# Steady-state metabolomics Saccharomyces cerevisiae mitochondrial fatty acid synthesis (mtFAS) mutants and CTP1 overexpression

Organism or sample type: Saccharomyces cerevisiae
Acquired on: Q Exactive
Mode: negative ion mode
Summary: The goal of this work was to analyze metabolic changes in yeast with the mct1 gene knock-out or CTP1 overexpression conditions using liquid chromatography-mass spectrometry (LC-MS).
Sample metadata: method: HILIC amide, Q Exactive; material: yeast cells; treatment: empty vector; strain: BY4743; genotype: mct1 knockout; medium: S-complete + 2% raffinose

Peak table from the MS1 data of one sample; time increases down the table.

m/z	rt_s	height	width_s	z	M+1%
115.921	65	3.7e6	2	1	10
136.892	65	9.1e6	2	-	-
180.883	65	4.1e6	1	-	-
135.895	65	3.4e6	2	-	-
162.894	65	3.3e6	2	-	-
160.893	65	2.4e6	2	-	-
159.894	65	2.3e6	2	-	-
156.895	65	2.1e6	2	-	-
260.839	65	1.2e7	2	1	10
83.025	65	9.2e6	1	-	-
261.835	65	8.4e6	1	-	-
257.845	65	4.7e6	2	-	-
98.956	65	3.9e6	2	-	-
176.998	65	3.8e6	2	-	-
82.030	65	3.6e6	1	-	-
98.025	65	2.9e6	2	-	-
128.036	65	2.8e6	3	-	-
232.883	65	2.6e6	2	-	-
194.928	66	4.5e6	2	-	-
138.971	66	3.6e6	2	-	-
283.264	66	2.9e6	2	1	21
82.030	66	4.1e6	2	-	-
82.041	66	2.5e6	1	-	-
117.929	67	2.4e6	13	-	-
82.030	69	5.9e6	3	-	-
106.045	69	2.6e6	2	-	-
164.083	69	2.5e6	27	-	-
136.892	69	9.7e6	1	-	-
179.883	69	9.4e6	1	-	-
260.839	69	4.3e6	1	-	-
234.820	69	3.8e6	2	-	-
116.929	71	1.6e7	16	-	-
136.892	71	1.0e7	2	-	-
82.041	71	5.8e6	4	-	-
123.057	71	8.4e6	43	-	-
81.046	71	4.7e6	8	-	-
79.030	71	3.4e6	40	-	-
198.079	72	1.6e7	33	1	10
116.026	72	1.6e7	7	-	-
105.046	72	1.6e7	43	-	-
124.052	72	1.6e7	42	-	-
92.026	72	1.5e7	5	-	-
225.090	72	1.3e7	7	1	10
155.037	72	1.3e7	1	1	8
183.068	72	1.2e7	7	1	11
150.068	72	1.2e7	17	-	-
210.079	72	1.2e7	14	-	-
146.073	72	1.1e7	43	1	10
156.057	72	1.1e7	9	-	-
175.063	72	1.1e7	42	-	-
173.083	72	1.1e7	43	1	10
89.015	72	1.0e7	6	1	8
184.063	72	1.0e7	35	-	-
187.063	72	9.8e6	7	1	11
173.047	72	9.8e6	7	-	-
160.052	72	9.6e6	9	-	-
237.089	72	9.3e6	13	1	14
196.063	72	9.2e6	7	-	-
200.094	72	9.0e6	14	-	-
169.052	72	9.0e6	7	-	-
185.083	72	8.4e6	44	-	-
119.025	72	8.2e6	2	-	-
212.094	72	8.1e6	14	-	-
162.068	72	8.1e6	43	-	-
133.041	72	8.0e6	44	1	13
189.078	72	8.0e6	34	-	-
142.041	72	7.7e6	9	1	10
202.074	72	7.6e6	15	-	-
211.074	72	7.3e6	13	-	-
182.047	72	7.2e6	2	1	10
158.047	72	7.0e6	6	-	-
252.100	72	6.9e6	12	-	-
115.031	72	6.7e6	4	-	-
214.074	72	6.6e6	13	-	-
120.021	72	6.5e6	1	-	-
239.105	72	6.4e6	13	-	-
201.078	72	6.2e6	16	-	-
82.030	72	6.2e6	2	-	-
110.036	72	6.2e6	4	-	-
188.058	72	5.9e6	5	-	-
216.089	72	5.6e6	45	-	-
117.021	72	5.6e6	2	-	-
181.052	72	5.4e6	2	-	-
228.089	72	5.4e6	39	-	-
224.094	72	5.3e6	14	-	-
158.073	72	5.1e6	44	-	-
119.062	72	5.0e6	44	-	-
158.036	72	5.0e6	4	-	-
141.021	72	4.5e6	1	-	-
205.073	72	4.4e6	15	-	-
190.074	72	4.4e6	13	-	-
197.083	72	4.3e6	39	-	-
264.100	72	4.2e6	4	-	-
222.079	72	4.2e6	2	-	-
185.047	72	4.2e6	5	-	-
195.068	72	4.2e6	7	-	-
251.105	72	4.1e6	15	1	16
172.052	72	4.0e6	7	-	-
164.047	72	4.0e6	7	-	-
191.094	72	3.9e6	6	-	-
160.063	72	3.8e6	12	-	-
241.084	72	3.8e6	3	-	-
203.094	72	3.8e6	16	-	-
170.073	72	3.7e6	24	-	-
229.084	72	3.7e6	6	-	-
226.074	72	3.7e6	6	-	-
243.100	72	3.6e6	31	-	-
249.089	72	3.6e6	5	-	-
230.105	72	3.5e6	19	-	-
238.085	72	3.4e6	14	-	-
255.100	72	3.4e6	14	-	-
144.021	72	3.4e6	1	-	-
129.046	72	3.1e6	22	-	-
208.063	72	3.1e6	2	-	-
117.046	72	3.1e6	34	-	-
212.058	72	2.9e6	14	-	-
267.100	72	2.9e6	5	-	-
165.078	72	2.8e6	43	-	-
276.100	72	2.8e6	2	-	-
242.105	72	2.8e6	6	-	-
213.078	72	2.8e6	21	-	-
235.074	72	2.7e6	2	-	-
250.085	72	2.6e6	4	-	-
257.116	72	2.6e6	4	-	-
203.058	72	2.6e6	2	-	-
197.058	72	2.5e6	2	-	-
135.945	72	2.4e6	4	-	-
102.010	72	2.3e6	3	-	-
140.026	72	2.3e6	1	-	-
176.998	72	2.2e6	8	-	-
227.069	72	2.2e6	2	-	-
217.073	72	2.2e6	2	-	-
167.036	72	2.1e6	2	-	-
77.014	72	2.1e6	4	-	-
240.089	72	2.9e6	11	-	-
134.895	73	1.7e7	1	-	-
259.839	73	8.4e6	2	-	-
82.030	74	6.4e6	3	-	-
131.041	74	3.1e6	3	-	-
134.895	75	1.2e7	1	-	-
259.839	75	1.1e7	1	-	-
106.045	76	3.6e6	3	-	-
106.037	76	2.1e6	2	-	-
259.839	77	9.1e6	1	-	-
266.116	77	4.3e6	8	-	-
201.090	77	3.7e6	42	-	-
176.083	77	3.1e6	26	-	-
215.105	77	2.7e6	2	-	-
269.116	77	2.6e6	4	-	-
215.094	77	2.5e6	15	-	-
293.127	77	2.5e6	2	-	-
291.111	77	2.5e6	2	-	-
317.127	77	2.3e6	3	-	-
238.110	77	2.3e6	1	-	-
292.132	77	2.1e6	3	-	-
204.089	77	3.7e6	42	-	-
110.036	77	6.4e6	8	-	-
138.068	77	4.5e6	43	-	-
136.892	78	5.3e6	3	-	-
179.883	78	4.7e6	3	-	-
260.839	78	2.7e6	3	-	-
259.839	79	7.6e6	1	-	-
177.078	80	6.9e6	43	-	-
213.090	80	1.3e7	38	-	-
161.047	80	7.5e6	8	-	-
82.041	80	6.8e6	7	-	-
108.057	80	6.0e6	14	-	-
174.079	80	5.8e6	43	-	-
223.074	80	5.2e6	7	-	-
81.046	80	4.2e6	3	-	-
135.068	80	4.1e6	19	-	-
187.074	80	3.8e6	7	-	-
146.056	80	3.6e6	8	-	-
158.056	80	3.5e6	6	-	-
282.111	80	2.5e6	6	-	-
151.052	80	2.3e6	4	-	-
156.057	80	9.3e6	12	-	-
161.084	80	8.7e6	43	-	-
135.057	80	4.3e6	34	-	-
131.045	80	3.8e6	4	-	-
130.046	80	3.4e6	3	-	-
160.071	80	2.5e6	35	-	-
176.998	80	2.3e6	2	-	-
176.058	80	2.1e6	4	-	-
259.839	81	1.3e7	2	-	-
196.885	81	4.1e6	1	-	-
179.883	81	4.0e6	2	-	-
143.037	82	7.2e6	4	-	-
117.021	82	5.1e6	4	-	-
131.041	82	3.5e6	1	-	-
106.045	82	3.4e6	2	-	-
129.034	82	2.6e6	4	-	-
119.045	82	2.6e6	5	-	-
106.037	82	2.3e6	1	-	-
170.047	82	5.6e6	14	-	-
141.021	82	4.5e6	2	-	-
227.105	85	6.7e6	15	-	-
188.094	85	5.9e6	38	-	-
162.079	85	5.3e6	18	-	-
278.116	85	3.6e6	2	-	-
240.100	85	3.5e6	5	-	-
214.110	85	3.5e6	6	-	-
226.110	85	3.1e6	9	-	-
305.127	85	3.0e6	2	-	-
176.094	85	2.7e6	7	-	-
147.057	85	2.4e6	7	-	-
236.094	85	2.3e6	7	-	-
262.085	85	2.1e6	2	-	-
82.030	85	4.4e6	1	-	-
279.111	85	2.5e6	2	-	-
218.105	85	2.4e6	6	-	-
339.120	85	2.3e6	4	-	-
82.041	86	6.5e6	5	-	-
81.046	86	4.1e6	7	-	-
259.839	86	4.0e6	1	-	-
148.063	86	3.8e6	16	-	-
197.058	86	3.0e6	3	-	-
351.120	86	2.7e6	3	-	-
254.116	86	2.2e6	5	-	-
82.030	87	5.5e6	3	-	-
85.004	87	3.8e6	19	-	-
148.052	87	1.6e7	24	-	-
150.068	87	1.0e7	26	-	-
95.025	87	5.9e6	22	-	-
200.058	87	4.7e6	20	-	-
199.063	87	3.8e6	45	-	-
108.021	87	3.8e6	3	-	-
104.026	87	3.7e6	7	-	-
135.032	87	3.3e6	5	-	-
144.021	87	3.1e6	3	-	-
421.227	87	2.5e6	6	-	-
147.032	87	6.5e6	7	-	-
294.183	87	2.3e6	6	-	-
307.195	88	3.6e6	6	-	-
293.179	88	1.5e7	5	-	-
267.144	88	1.3e7	4	1	12
279.163	88	5.8e6	5	-	-
107.038	88	3.8e6	3	-	-
267.153	88	2.4e6	6	-	-
91.034	88	2.3e6	6	-	-
365.237	89	9.4e6	4	1	18
377.200	89	6.9e6	4	-	-
309.174	89	6.2e6	4	-	-
353.200	89	4.6e6	4	1	26
337.205	89	3.2e6	6	-	-
134.895	89	2.1e6	3	-	-
82.030	90	4.3e6	2	-	-
156.057	90	7.2e6	4	1	12
573.208	90	3.3e6	2	-	-
349.169	90	3.0e6	4	-	-
253.121	90	2.8e6	3	-	-
323.190	90	2.4e6	6	-	-
259.839	90	2.3e6	3	-	-
397.226	90	3.5e6	3	1	20
381.232	90	2.6e6	12	-	-
349.205	90	2.5e6	4	-	-
279.127	90	2.4e6	4	-	-
351.221	90	2.4e6	4	-	-
93.010	91	1.0e7	32	-	-
82.041	91	6.8e6	5	-	-
379.216	91	2.8e6	4	-	-
82.030	92	5.8e6	3	-	-
108.021	92	3.8e6	4	-	-
121.028	92	3.1e6	4	-	-
118.005	92	3.0e6	4	-	-
144.044	92	3.1e6	12	-	-
82.041	93	5.6e6	1	-	-
199.074	93	4.3e6	36	-	-
302.129	93	3.4e6	5	-	-
303.126	93	1.5e7	3	1	15
653.302	93	1.2e7	6	1	36
82.041	94	6.0e6	1	-	-
81.046	94	4.3e6	9	-	-
120.021	94	7.8e6	4	-	-
117.021	94	4.7e6	6	-	-
141.021	94	4.6e6	4	-	-
150.031	94	3.4e6	24	-	-
124.016	94	2.6e6	2	-	-
162.031	94	2.4e6	6	-	-
145.016	94	2.4e6	4	-	-
277.184	95	2.3e6	5	-	-
126.905	96	8.7e6	5	-	-
288.114	96	1.2e7	4	-	-
82.030	96	5.9e6	2	-	-
106.045	96	4.4e6	2	-	-
82.041	98	6.3e6	4	-	-
82.041	100	5.1e6	1	-	-
314.176	100	3.6e6	4	1	25
81.046	100	3.0e6	2	-	-
134.895	101	4.4e6	1	-	-
112.986	101	2.1e6	2	-	-
303.160	101	2.4e6	4	1	22
241.996	101	3.4e6	4	-	-
195.139	101	2.7e6	4	-	-
279.111	101	2.8e6	1	-	-
239.129	101	2.5e6	3	-	-
300.160	101	2.4e6	4	-	-
187.099	101	2.1e6	23	-	-
82.030	102	6.7e6	2	-	-
81.046	102	4.1e6	7	-	-
91.034	102	2.3e6	10	-	-
447.134	102	8.3e6	3	1	27
915.600	102	4.0e6	2	-	-
148.063	102	3.6e6	13	-	-
253.084	102	3.5e6	1	-	-
241.121	102	2.6e6	6	-	-
678.297	103	1.4e7	2	1	32
431.139	103	1.2e7	3	1	16
696.316	103	8.8e6	2	1	20
671.268	103	3.3e6	2	1	21
916.604	103	3.0e6	2	-	-
269.131	103	3.0e6	3	-	-
134.895	104	1.2e7	1	-	-
199.007	104	1.0e7	3	1	8
96.057	104	8.0e6	34	-	-
82.041	104	7.3e6	7	-	-
82.030	104	6.8e6	1	-	-
108.057	104	6.4e6	28	-	-
413.177	104	6.1e6	1	1	19
269.078	104	5.8e6	2	-	-
134.073	104	4.9e6	43	-	-
299.026	104	3.7e6	2	-	-
136.892	104	3.5e6	2	-	-
440.196	104	3.1e6	3	-	-
276.100	104	2.9e6	3	-	-
106.045	104	2.7e6	5	-	-
373.045	104	2.6e6	1	-	-
185.028	104	2.2e6	4	-	-
176.047	104	2.7e6	7	-	-
191.058	104	2.6e6	7	-	-
146.047	104	2.5e6	2	-	-
94.041	104	2.3e6	3	-	-
156.057	104	8.0e6	21	-	-
197.058	104	2.3e6	3	-	-
90.010	105	1.7e7	3	1	5
159.031	105	6.5e6	3	-	-
82.030	105	5.6e6	2	-	-
134.060	105	3.8e6	32	-	-
145.016	105	2.1e6	2	-	-
108.021	105	4.9e6	3	-	-
132.061	105	2.7e6	24	-	-
291.196	106	1.3e7	3	1	18
124.992	106	5.9e6	3	-	-
507.031	106	5.6e6	4	-	-
288.114	106	4.7e6	1	-	-
225.008	106	4.2e6	4	-	-
683.302	106	2.6e6	2	-	-
443.247	106	2.5e6	3	-	-
697.291	106	2.3e6	2	1	31
291.160	106	2.1e6	3	-	-
447.064	107	6.5e6	4	1	40
82.030	107	6.4e6	2	-	-
533.080	107	6.4e6	2	-	-
509.028	107	2.6e6	4	-	-
97.005	107	2.5e6	1	-	-
508.031	107	2.3e6	5	-	-
581.049	107	2.2e6	1	-	-
233.155	108	1.2e7	4	1	15
247.170	108	7.2e6	4	-	-
277.144	108	7.0e6	3	1	20
313.217	108	3.6e6	3	-	-
221.155	108	7.0e6	4	1	21
241.121	108	2.3e6	3	-	-
305.127	108	2.2e6	2	-	-
373.045	109	1.1e7	6	1	32
82.041	109	5.1e6	2	-	-
331.228	109	3.9e6	3	-	-
279.233	109	6.1e6	4	1	18
248.080	109	3.8e6	4	-	-
412.164	109	3.3e6	2	-	-
297.047	109	2.5e6	4	-	-
126.905	109	7.6e6	1	-	-
91.022	109	5.4e6	3	-	-
165.041	109	3.7e6	5	-	-
135.895	109	3.5e6	1	-	-
96.964	109	3.1e6	4	-	-
136.892	109	8.5e6	1	-	-
131.041	109	2.3e6	3	-	-
82.041	110	5.2e6	1	-	-
82.030	110	4.8e6	2	-	-
211.134	110	3.5e6	5	-	-
457.226	110	2.9e6	1	-	-
403.306	110	2.4e6	5	-	-
386.149	110	2.3e6	6	-	-
353.190	110	5.3e6	2	-	-
420.250	110	4.9e6	4	-	-
417.322	110	5.5e6	5	1	23
695.453	110	4.9e6	5	1	52
299.026	110	4.3e6	9	-	-
267.233	110	4.2e6	4	-	-
301.166	110	2.4e6	2	-	-
253.200	110	4.0e6	4	-	-
413.124	110	3.3e6	2	-	-
267.196	111	7.3e6	4	-	-
318.255	111	4.7e6	3	-	-
121.028	111	3.2e6	3	-	-
84.028	111	2.2e6	6	-	-
628.470	111	4.7e6	3	-	-
82.030	111	4.2e6	1	-	-
224.028	111	3.7e6	3	-	-
